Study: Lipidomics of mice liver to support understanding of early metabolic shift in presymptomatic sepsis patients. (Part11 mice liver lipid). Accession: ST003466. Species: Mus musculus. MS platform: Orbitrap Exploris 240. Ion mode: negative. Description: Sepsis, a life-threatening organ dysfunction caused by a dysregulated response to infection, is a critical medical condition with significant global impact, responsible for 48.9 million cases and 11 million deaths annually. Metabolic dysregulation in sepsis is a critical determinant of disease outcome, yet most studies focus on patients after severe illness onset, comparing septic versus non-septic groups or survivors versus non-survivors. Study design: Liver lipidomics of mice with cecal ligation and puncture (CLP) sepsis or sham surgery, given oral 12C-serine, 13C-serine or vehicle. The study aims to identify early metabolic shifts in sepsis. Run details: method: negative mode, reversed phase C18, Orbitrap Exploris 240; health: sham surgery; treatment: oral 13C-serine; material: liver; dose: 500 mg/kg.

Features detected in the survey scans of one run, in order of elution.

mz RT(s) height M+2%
799.141 296 7.6e4 -
681.422 301 6.7e4 -
784.492 301 1.5e5 16
922.559 302 8.6e4 28
848.544 304 3.4e5 18
446.376 305 6.6e4 -
588.466 307 2.9e5 11
700.804 307 6.3e4 -
704.026 309 3.9e5 89
667.135 309 3.0e5 39
714.054 309 2.5e5 74
795.517 309 1.8e5 -
724.083 309 8.7e4 32
728.106 309 6.9e4 -
709.181 309 6.4e4 -
756.006 309 5.9e4 -
764.036 309 5.8e4 57
822.529 309 2.2e5 -
798.529 309 1.1e5 -
745.112 309 6.6e4 42
881.518 310 3.8e5 18
409.311 310 9.8e4 -
837.489 311 6.7e4 -
755.115 314 7.6e4 -
954.500 314 1.1e5 -
278.908 314 7.2e4 -
892.531 315 2.0e5 -
960.518 316 8.8e4 -
671.392 316 8.6e4 -
1022.488 316 8.1e4 -
492.898 316 6.3e4 -
460.875 316 6.1e4 -
870.001 316 3.7e5 45
205.840 316 3.0e5 -
868.003 316 2.9e5 -
249.978 316 2.6e5 -
888.061 316 2.6e5 52
831.112 316 2.3e5 53
235.926 316 2.0e5 -
239.949 316 1.8e5 -
